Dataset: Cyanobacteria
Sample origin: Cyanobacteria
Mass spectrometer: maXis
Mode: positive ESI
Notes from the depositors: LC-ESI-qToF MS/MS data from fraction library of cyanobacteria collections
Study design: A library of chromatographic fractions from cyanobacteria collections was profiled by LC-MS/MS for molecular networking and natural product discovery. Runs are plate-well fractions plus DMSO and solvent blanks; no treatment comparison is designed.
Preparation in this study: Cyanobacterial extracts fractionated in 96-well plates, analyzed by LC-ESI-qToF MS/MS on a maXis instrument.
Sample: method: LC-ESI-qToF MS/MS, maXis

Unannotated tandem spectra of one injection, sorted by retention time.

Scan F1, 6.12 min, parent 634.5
103.9 (28); 171.1 (31); 177.1 (26); 183.1 (34); 198.8 (26); 226.9 (34); 243.1 (30); 248.2 (36); 271.1 (32); 291.2 (25); 294.8 (30); 294.9 (32); 302.1 (27); 311.2 (26); 355.9 (31); 357.2 (27); 364.8 (26); 386.1 (30); 396.9 (25); 399.0 (31); 503.9 (29); 547.4 (25); 547.8 (26); 553.3 (63); 555.3 (28); 614.8 (26); 617.4 (46); 634.5 (100)

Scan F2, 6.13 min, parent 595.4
112.1 (2); 127.0 (2); 157.1 (2); 159.0 (3); 171.1 (2); 173.1 (2); 178.2 (2); 227.0 (3); 260.1 (2); 262.1 (2); 287.1 (2); 292.8 (2); 301.1 (2); 317.1 (3); 318.1 (2); 331.2 (2); 380.9 (2); 381.1 (2); 426.2 (2); 456.9 (2); 469.4 (2); 495.9 (2); 496.5 (2); 505.5 (2); 581.8 (2); 593.0 (2); 593.3 (3); 595.4 (100)

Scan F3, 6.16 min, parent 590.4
144.1 (29); 159.0 (27); 161.0 (30); 170.1 (25); 177.1 (32); 207.1 (30); 219.8 (31); 221.9 (34); 247.2 (23); 297.8 (29); 324.5 (25); 371.2 (26); 372.9 (36); 419.3 (35); 509.3 (19); 527.6 (25); 564.9 (32); 566.0 (30); 566.2 (24); 573.4 (100); 574.4 (26); 575.4 (57); 586.0 (27); 588.5 (25); 590.4 (85)

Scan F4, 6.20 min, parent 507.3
127.0 (4); 156.1 (4); 159.0 (3); 163.6 (3); 171.1 (3); 173.1 (4); 189.0 (4); 207.9 (3); 221.0 (4); 232.1 (4); 249.0 (3); 288.9 (4); 352.9 (3); 369.1 (3); 371.2 (4); 381.2 (3); 421.2 (5); 421.2 (6); 436.3 (5); 477.2 (4); 487.2 (4); 491.6 (4); 503.4 (4); 505.5 (4); 505.6 (4); 507.3 (100)

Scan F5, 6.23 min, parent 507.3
45.3 (3); 155.1 (4); 156.1 (6); 169.0 (3); 171.1 (6); 189.9 (3); 201.1 (3); 215.1 (3); 239.0 (3); 243.1 (4); 244.1 (3); 258.9 (3); 259.1 (3); 341.2 (3); 344.9 (3); 353.2 (3); 363.9 (3); 374.2 (3); 381.2 (5); 396.9 (3); 421.2 (6); 422.2 (3); 446.3 (3); 474.9 (3); 483.3 (4); 496.5 (3); 499.3 (3); 507.3 (100)

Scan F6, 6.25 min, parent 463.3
48.9 (3); 67.5 (3); 127.0 (3); 156.1 (3); 183.1 (3); 200.1 (4); 215.1 (3); 217.1 (3); 227.0 (3); 246.1 (3); 285.0 (3); 300.0 (3); 311.9 (3); 325.7 (4); 328.9 (3); 341.3 (3); 348.9 (3); 350.1 (3); 373.1 (3); 377.2 (5); 384.1 (3); 416.1 (3); 419.2 (3); 428.6 (4); 434.0 (5); 461.3 (3); 463.3 (100); 463.7 (3)

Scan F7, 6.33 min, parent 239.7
99.0 (9); 125.0 (9); 160.1 (9); 165.1 (10); 182.1 (10); 189.8 (7); 197.0 (7); 197.1 (10); 203.6 (43); 204.1 (8); 204.6 (10); 207.1 (9); 215.0 (8); 217.6 (27); 218.1 (11); 218.1 (7); 218.6 (8); 225.1 (50); 225.2 (8); 225.6 (19); 226.2 (11); 227.1 (8); 238.0 (10); 239.7 (100)

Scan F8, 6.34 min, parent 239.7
90.9 (7); 93.1 (8); 135.6 (7); 145.0 (7); 147.1 (9); 151.1 (7); 151.6 (8); 165.1 (7); 181.6 (7); 181.8 (6); 182.1 (8); 189.6 (8); 195.6 (7); 202.9 (7); 203.1 (7); 203.6 (39); 203.9 (8); 204.1 (10); 215.0 (7); 217.1 (7); 217.6 (28); 218.1 (25); 218.6 (21); 221.1 (7); 225.1 (20); 226.1 (8); 227.1 (8); 239.7 (100)

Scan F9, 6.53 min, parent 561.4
135.1 (6); 220.9 (7); 288.9 (6); 356.9 (5); 361.9 (6); 424.9 (7); 427.1 (7); 437.5 (7); 449.2 (9); 453.8 (7); 466.6 (9); 494.2 (7); 512.0 (8); 515.9 (6); 561.4 (100)

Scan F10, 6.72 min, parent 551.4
108.8 (8); 116.0 (9); 171.1 (10); 227.0 (10); 261.0 (12); 285.1 (10); 301.9 (12); 320.9 (11); 332.9 (9); 339.9 (10); 419.0 (9); 428.5 (16); 457.2 (12); 465.3 (6); 481.3 (10); 507.3 (8); 525.9 (8); 548.8 (10); 549.4 (8); 551.4 (100)

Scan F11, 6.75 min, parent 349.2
164.1 (8); 164.9 (5); 175.1 (5); 191.5 (6); 197.0 (6); 202.1 (6); 216.9 (5); 221.1 (7); 235.1 (6); 236.1 (5); 243.8 (5); 249.1 (5); 264.1 (7); 269.8 (5); 270.3 (23); 289.4 (7); 307.3 (6); 347.2 (13); 349.2 (100)

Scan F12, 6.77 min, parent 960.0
78.9 (7); 227.0 (8); 288.9 (8); 360.9 (7); 424.9 (9); 430.9 (7); 482.8 (7); 638.8 (8); 642.5 (13); 748.8 (7); 776.2 (7); 806.8 (8); 811.7 (8); 827.9 (8); 840.7 (9); 848.9 (8); 905.6 (8); 957.7 (8); 958.3 (7); 959.8 (9); 960.0 (100)
